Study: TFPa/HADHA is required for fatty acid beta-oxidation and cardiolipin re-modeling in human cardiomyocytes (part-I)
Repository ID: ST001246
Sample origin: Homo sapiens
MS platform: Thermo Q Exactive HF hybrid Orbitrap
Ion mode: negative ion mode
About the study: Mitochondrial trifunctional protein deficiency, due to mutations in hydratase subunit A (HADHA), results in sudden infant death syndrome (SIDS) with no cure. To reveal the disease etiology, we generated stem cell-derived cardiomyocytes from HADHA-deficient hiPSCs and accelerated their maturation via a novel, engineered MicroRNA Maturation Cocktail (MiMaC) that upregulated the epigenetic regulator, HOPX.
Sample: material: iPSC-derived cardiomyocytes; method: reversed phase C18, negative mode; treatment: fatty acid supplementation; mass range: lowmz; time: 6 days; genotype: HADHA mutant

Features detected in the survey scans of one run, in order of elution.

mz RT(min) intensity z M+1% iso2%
491.3596 5.15 5.5e6 1 36 9
850.5980 5.15 2.2e6 1 52 -
449.3126 5.15 1.4e6 1 30 -
868.6086 5.16 2.1e6 1 55 14
826.5983 5.19 3.6e6 1 51 11
822.4398 5.22 1.1e6 1 54 17
722.5140 5.23 7.3e7 1 45 12
158.9745 5.23 4.4e6 1 4 3
100.9324 5.23 3.2e6 - - -
852.6134 5.23 1.1e6 1 68 -
915.5980 5.24 2.2e6 1 62 17
789.6138 5.25 7.7e6 1 49 13
775.5980 5.25 1.7e6 1 45 13
842.5917 5.28 3.2e6 1 54 16
748.5295 5.29 7.4e7 1 48 12
792.5772 5.33 2.0e7 1 47 13
840.5770 5.33 1.4e7 1 51 -
778.5616 5.33 4.7e6 1 42 11
473.4000 5.34 9.6e6 1 33 6
381.3738 5.34 1.3e6 1 26 4
519.4058 5.34 1.2e6 1 33 6
581.5268 5.35 1.1e6 1 47 -
698.5138 5.38 6.9e6 1 43 9
774.5453 5.38 4.5e6 1 51 21
750.5412 5.39 6.5e6 1 38 10
100.9323 5.39 1.4e6 - - -
818.5929 5.40 9.0e7 1 49 13
724.5296 5.40 1.7e7 1 48 11
804.5773 5.40 1.5e7 1 46 12
740.5248 5.40 1.4e7 1 47 12
790.5405 5.40 7.6e6 1 53 -
768.5467 5.40 1.7e6 1 21 -
736.5298 5.42 5.4e6 1 43 10
766.5402 5.45 1.2e7 1 47 -
868.6085 5.45 4.2e6 1 55 14
792.5542 5.45 3.0e6 1 48 14
844.6085 5.49 1.4e7 1 52 14
536.5044 5.49 2.0e6 1 31 -
596.5265 5.50 2.4e7 1 40 9
582.5108 5.50 1.2e7 1 39 8
830.5931 5.50 4.1e6 1 50 14
724.5297 5.50 3.3e6 1 46 13
572.4819 5.50 2.5e6 1 40 31
599.5011 5.50 2.1e6 1 37 7
158.9745 5.50 2.0e6 - - -
716.5246 5.53 1.2e7 1 43 11
165.0399 5.56 1.4e6 1 4 7
239.0594 5.56 1.2e6 - - -
313.0786 5.56 1.2e6 1 20 13
766.5402 5.59 3.8e7 1 48 12
622.5421 5.59 2.1e6 1 35 9
608.5267 5.59 1.3e6 1 38 8
158.9745 5.60 3.3e6 - - -
100.9323 5.60 2.2e6 - - -
742.5406 5.60 1.6e7 1 45 11
792.5559 5.60 3.3e6 1 51 15
816.5772 5.60 1.2e6 1 50 -
802.5982 5.68 2.4e6 1 49 -
774.5454 5.68 2.3e6 1 48 -
750.5453 5.68 2.0e7 1 50 -
724.5297 5.68 1.0e7 1 46 12
598.5172 5.68 6.3e6 1 41 8
571.4979 5.68 3.6e6 1 38 32
695.5044 5.68 3.0e6 1 56 16
595.5424 5.69 4.7e7 1 41 9
581.5268 5.69 3.6e7 1 40 8
100.9323 5.69 2.4e6 - - -
778.5988 5.69 1.9e6 1 46 -
535.5206 5.69 1.6e6 1 34 8
395.3893 5.72 5.4e6 1 30 5
870.6243 5.73 2.7e6 1 59 17
777.5642 5.73 1.7e6 - - -
804.6137 5.75 4.3e6 1 45 11
776.5610 5.75 3.4e6 - - -
674.5137 5.76 3.0e6 1 46 12
790.5976 5.76 1.5e6 1 50 14
158.9745 5.78 2.8e6 - - -
700.5295 5.83 2.7e7 1 44 11
610.5420 5.83 2.6e7 1 41 8
596.5265 5.83 2.3e7 1 38 9
613.5165 5.83 8.0e6 1 37 8
586.4977 5.83 5.1e6 1 38 30
710.5041 5.83 2.6e6 1 51 15
769.5590 5.83 1.9e6 - - -
550.5201 5.83 1.9e6 1 38 10
158.9745 5.85 5.1e6 - - -
768.5557 5.85 4.3e6 - - -
750.5453 5.88 5.3e7 1 48 13
100.9323 5.88 3.4e6 - - -
726.5455 5.90 1.2e7 1 44 11
776.5610 5.90 7.6e6 1 53 13
870.6243 5.92 1.8e6 1 60 15
817.6456 5.92 1.9e6 1 58 14
595.5426 5.92 1.8e6 1 39 7
609.5581 5.92 1.6e6 - - -
820.6088 5.96 4.6e6 1 55 15
806.5930 5.96 1.9e6 1 43 15
832.6089 6.02 3.3e6 1 49 15
768.5559 6.03 2.5e7 1 50 13
846.6242 6.03 1.1e7 1 52 15
794.5718 6.03 2.7e6 1 51 -
609.5580 6.05 6.0e6 1 40 9
595.5426 6.05 3.1e6 1 41 9
239.0594 6.06 1.3e6 - - -
718.5403 6.09 9.4e6 1 44 9
409.4052 6.09 1.5e6 1 30 3
158.9745 6.13 4.0e6 - - -
600.5135 6.14 3.1e6 1 38 40
627.5325 6.15 4.2e6 1 44 9
724.5200 6.15 1.6e6 1 53 16
610.5421 6.16 1.5e7 1 43 9
564.5358 6.16 1.1e6 1 38 11
624.5578 6.16 1.7e7 1 41 10
752.5609 6.16 1.7e7 1 48 12
744.5562 6.17 2.4e7 1 45 11
608.5633 6.19 1.1e6 1 45 -
770.5715 6.22 2.0e6 1 45 14
449.3126 6.22 1.2e6 - - -
158.9745 6.28 4.8e6 - - -
100.9323 6.28 3.5e6 - - -
778.5767 6.32 6.4e6 1 50 15
752.5610 6.33 9.7e6 1 53 14
609.5581 6.37 4.9e7 1 42 9
623.5737 6.37 4.4e7 1 44 10
599.5296 6.37 1.0e7 1 43 32
627.5516 6.37 4.6e6 - - -
563.5522 6.37 3.5e6 - - -
564.5556 6.40 1.4e6 - - -
626.5483 6.42 1.2e7 - - -
723.5360 6.42 6.1e6 1 56 17
702.5453 6.42 4.3e6 1 51 -
100.9324 6.43 3.9e6 - - -
728.5612 6.46 1.2e7 1 47 12
423.4210 6.48 5.7e6 1 32 4
796.5874 6.51 7.2e6 1 51 15
491.3597 6.51 2.6e6 1 33 8
871.6925 6.57 1.3e7 1 56 15
857.6767 6.57 5.3e6 1 56 16
845.6766 6.57 4.6e6 1 51 14
754.5767 6.57 2.8e6 1 47 14
831.6613 6.57 1.9e6 1 57 17
239.0594 6.57 1.3e6 - - -
623.5738 6.62 1.4e6 1 41 12
637.5896 6.62 1.3e6 1 39 11
529.4628 6.63 2.4e7 1 39 7
100.9323 6.65 3.6e6 - - -
127.0001 6.66 1.3e6 - - -
623.5738 6.74 2.9e6 1 43 9
637.5896 6.74 2.7e6 1 40 11
640.5640 6.74 1.6e6 1 46 11
613.5450 6.74 1.2e6 1 39 34
127.0001 6.74 1.3e6 - - -
100.9323 6.76 4.8e6 - - -
653.5370 6.76 4.5e6 1 42 10
639.5213 6.76 1.7e6 1 41 11
703.5527 6.77 3.7e6 1 50 13
772.5873 6.77 1.3e6 1 46 15
689.5370 6.77 2.3e6 1 46 14
780.5926 6.80 9.6e6 1 52 14
100.9323 6.81 5.0e6 - - -
679.5527 6.81 1.8e6 1 44 7
638.5734 6.84 2.0e6 - - -
652.5893 6.84 2.0e6 1 48 10
655.5644 6.84 2.0e6 1 41 8
628.5448 6.84 1.7e6 1 37 32
127.0001 6.85 1.2e6 - - -
100.9323 6.86 4.8e6 - - -
437.4365 6.87 1.4e6 1 31 7
100.9324 6.89 5.9e6 - - -
127.0001 6.92 1.5e6 - - -
690.6052 6.92 1.2e6 - - -
680.5775 6.92 2.0e6 1 60 34
707.5956 6.92 1.7e6 1 49 12
704.6210 6.92 1.5e6 1 46 14
115.9195 6.92 1.5e6 - - -
146.9649 7.00 1.3e6 - - -
158.9745 7.01 8.6e6 - - -
100.9324 7.01 4.9e6 - - -
115.9195 7.01 1.4e6 - - -
654.5799 7.05 1.0e7 1 45 11
628.5642 7.05 4.5e6 - - -
629.5580 7.05 3.6e6 1 40 -
752.5700 7.05 3.3e6 1 33 8
127.0001 7.07 1.6e6 - - -
637.5896 7.08 2.9e7 1 42 10
651.6052 7.08 2.8e7 1 44 11
627.5608 7.08 1.1e7 - - -
751.5673 7.08 6.2e6 - - -
591.5837 7.08 3.2e6 1 45 9
756.5923 7.08 2.1e6 1 52 15
100.9323 7.13 5.0e6 - - -
100.9323 7.15 5.0e6 - - -
115.9195 7.16 1.4e6 - - -
451.4522 7.24 4.7e6 1 31 5
873.7082 7.24 4.6e6 1 55 15
859.6924 7.24 2.4e6 1 56 16
705.5690 7.24 2.2e6 1 48 12
691.5531 7.24 1.3e6 1 43 9
127.0001 7.27 1.5e6 - - -
100.9324 7.32 5.3e6 - - -
115.9195 7.32 1.4e6 - - -
146.9649 7.32 1.2e6 - - -
115.9195 7.38 1.4e6 - - -
127.0001 7.43 1.9e6 - - -
100.9323 7.45 4.8e6 - - -
709.6112 7.46 6.0e6 1 51 13
806.5984 7.46 2.8e6 1 60 22
685.5930 7.46 1.3e6 1 27 -
706.6366 7.48 1.2e7 1 47 13
692.6207 7.48 9.2e6 1 47 13
682.5923 7.48 7.6e6 1 70 39
680.6207 7.48 3.5e6 1 44 14
666.6052 7.48 2.5e6 1 49 12
100.9324 7.52 5.0e6 - - -
656.5763 7.52 2.6e6 1 44 31
158.9745 7.57 8.4e6 - - -
100.9324 7.66 5.4e6 - - -
146.9649 7.66 1.3e6 - - -
158.9745 7.68 8.6e6 - - -
115.9195 7.70 1.5e6 - - -
116.9273 7.70 1.1e6 - - -
100.9324 7.71 5.6e6 - - -
115.9195 7.74 1.3e6 - - -
100.9324 7.77 6.1e6 - - -
100.9324 7.85 5.2e6 - - -
116.9273 7.86 1.1e6 - - -
158.9745 7.97 9.1e6 - - -
100.9324 7.97 5.8e6 - - -
479.4836 7.97 1.8e6 1 37 8
115.9195 7.97 1.6e6 - - -
146.9649 7.97 1.3e6 - - -
127.0001 8.01 2.3e6 - - -
115.9195 8.02 1.5e6 - - -
141.0160 8.05 7.3e6 - - -
146.9649 8.05 1.3e6 - - -
367.2441 8.06 1.7e6 - - -
134.8935 8.11 1.7e6 - - -
711.6271 8.11 1.5e6 1 49 12
710.4720 8.13 1.9e6 2 78 -
708.6523 8.14 5.6e6 1 48 12
694.6364 8.14 5.2e6 1 49 12
684.6076 8.14 1.8e6 - - -
723.4801 8.21 7.2e6 2 86 -
505.3755 8.21 4.2e6 1 38 9
463.3284 8.21 2.1e6 - - -
449.3126 8.21 1.7e6 - - -
358.1513 8.21 1.3e6 1 20 8
100.9324 8.27 4.0e6 - - -
134.8935 8.30 1.7e6 - - -
100.9323 8.31 5.0e6 - - -
736.4880 8.31 1.3e6 2 95 -
158.9745 8.40 9.3e6 - - -
100.9324 8.40 6.4e6 - - -
127.0001 8.40 2.5e6 - - -
367.2441 8.41 2.0e6 1 25 36
100.9324 8.45 5.0e6 - - -
115.9195 8.45 1.3e6 - - -
344.1355 8.51 1.2e6 1 20 -
491.3597 8.52 3.4e6 - - -
127.0001 8.54 1.9e6 - - -
724.4878 8.56 4.1e6 2 91 -
492.3622 8.56 1.2e6 - - -
134.8935 8.61 1.7e6 - - -
100.9323 8.62 4.8e6 - - -
115.9195 8.71 1.7e6 - - -
100.9324 8.71 6.3e6 - - -
116.9273 8.73 1.1e6 - - -
115.9195 8.75 1.5e6 - - -
158.9745 8.76 9.4e6 - - -
115.9195 8.78 1.5e6 - - -
116.9273 8.78 1.1e6 - - -
863.6938 8.82 1.6e6 1 73 24
134.8935 8.84 1.7e6 - - -
115.9195 8.84 1.2e6 - - -
725.4957 8.85 1.8e6 2 81 -
116.9273 8.98 1.2e6 - - -
115.9195 9.04 1.8e6 - - -
146.9649 9.04 1.3e6 - - -
116.9273 9.04 1.2e6 - - -
115.9195 9.08 1.6e6 - - -
100.9324 9.15 7.3e6 - - -
100.9324 9.23 6.9e6 - - -
112.9844 9.26 1.1e6 - - -
158.9745 9.27 1.1e7 - - -
146.9649 9.27 1.2e6 - - -
100.9324 9.42 6.5e6 - - -
158.9745 9.43 9.8e6 - - -
116.9273 9.43 1.1e6 - - -
100.9323 9.49 6.7e6 - - -
159.9746 9.49 1.5e6 - - -
146.9649 9.49 1.1e6 - - -
115.9195 9.50 1.8e6 - - -
158.9745 9.51 1.1e7 - - -
112.9844 9.51 1.1e6 - - -
158.9745 9.57 1.0e7 - - -
100.9324 9.57 7.0e6 - - -
115.9195 9.64 1.7e6 - - -
141.0158 9.65 1.1e7 - - -
127.0001 9.65 3.8e6 - - -
112.9844 9.65 1.3e6 - - -
100.9324 9.71 6.5e6 - - -
158.9745 9.71 9.5e6 - - -
116.9273 9.74 1.1e6 - - -
112.9844 9.76 1.2e6 - - -
159.9746 9.76 1.2e6 - - -
158.9745 9.90 1.2e7 - - -
100.9323 9.90 7.8e6 - - -
159.9746 9.90 1.4e6 - - -
115.9195 9.91 2.1e6 - - -
112.9844 9.94 1.3e6 - - -
367.2441 9.98 2.7e6 1 22 -
217.0025 9.98 1.6e6 - - -
158.9745 10.00 1.1e7 - - -
127.0001 10.00 4.1e6 - - -
100.9323 10.01 7.7e6 - - -
115.9195 10.01 1.9e6 - - -
158.9745 10.10 1.3e7 1 3 3
100.9323 10.10 7.3e6 - - -
159.9746 10.10 1.4e6 - - -
112.9844 10.10 1.3e6 - - -
100.9323 10.14 7.3e6 - - -
115.9195 10.14 1.8e6 - - -
146.9649 10.22 2.4e6 - - -
112.9844 10.26 1.3e6 - - -
127.0001 10.35 4.8e6 - - -
146.9649 10.35 4.0e6 - - -
506.3777 10.37 2.2e6 - - -
115.9195 10.37 1.8e6 - - -
505.3754 10.39 6.8e6 - - -
491.3596 10.39 3.2e6 1 35 -
449.3126 10.39 1.8e6 - - -
464.3307 10.39 1.1e6 - - -
112.9843 10.41 1.4e6 - - -
100.9323 10.49 7.4e6 - - -
159.9746 10.51 1.4e6 - - -
112.9843 10.54 1.4e6 - - -
112.9844 10.56 1.3e6 - - -
112.9844 10.64 1.3e6 - - -
141.0158 10.68 1.4e7 - - -
112.9844 10.72 1.9e6 - - -
127.0001 10.72 5.4e6 - - -
146.9649 10.76 3.3e6 - - -
115.9195 10.79 1.9e6 - - -
115.9195 10.85 1.7e6 - - -
100.9323 10.93 7.7e6 - - -
101.9325 10.94 1.1e6 - - -
127.0001 10.97 4.4e6 - - -
112.9844 10.97 1.3e6 - - -
158.9745 10.97 1.2e7 - - -
115.9195 11.01 2.3e6 - - -
159.9746 11.01 1.4e6 - - -
158.9745 11.02 1.2e7 - - -
100.9323 11.02 8.6e6 - - -
101.9325 11.02 1.1e6 1 9 -
141.0158 11.09 1.4e7 - - -
112.9844 11.10 1.5e6 - - -
100.9323 11.13 5.7e6 - - -
115.9195 11.18 2.0e6 - - -
127.0001 11.20 5.0e6 - - -
146.9649 11.21 2.1e6 - - -
112.9844 11.25 1.5e6 - - -
158.9745 11.27 1.2e7 - - -
100.9323 11.31 8.6e6 - - -
112.9844 11.34 1.5e6 - - -
101.9325 11.34 1.2e6 - - -
116.9273 11.34 1.1e6 - - -
115.9195 11.38 2.4e6 - - -
100.9324 11.40 9.3e6 - - -
101.9325 11.40 1.2e6 - - -
115.9195 11.41 2.1e6 - - -
158.9745 11.51 1.3e7 - - -
159.9746 11.52 1.6e6 - - -
463.3284 11.55 3.3e6 1 35 8
391.2886 11.55 3.5e7 1 25 3
377.2729 11.55 1.8e7 1 22 3
358.1513 11.55 1.4e6 1 20 4
112.9844 11.56 2.0e6 - - -
184.0428 11.57 2.7e6 1 8 12
127.0001 11.59 6.4e6 - - -
244.0645 11.61 4.8e6 - - -
230.0487 11.62 2.8e6 1 8 7
112.9844 11.62 2.1e6 - - -
234.9755 11.62 1.1e6 1 5 36
100.9323 11.68 1.0e7 - - -
101.9325 11.69 1.4e6 - - -
491.3596 11.72 2.2e6 - - -
100.9323 11.72 9.3e6 - - -
116.9273 11.72 1.1e6 - - -
159.9746 11.74 1.6e6 - - -
112.9844 11.81 1.2e6 - - -
100.9323 11.83 1.0e7 - - -
101.9325 11.89 1.6e6 - - -
159.9746 11.90 2.1e6 - - -
101.9325 11.92 1.6e6 - - -
115.9195 12.11 3.5e6 - - -
367.2441 12.11 4.4e6 - - -
116.9273 12.11 1.7e6 - - -
369.2408 12.11 1.3e6 - - -
159.9746 12.14 2.5e6 - - -
115.9195 12.15 3.9e6 - - -
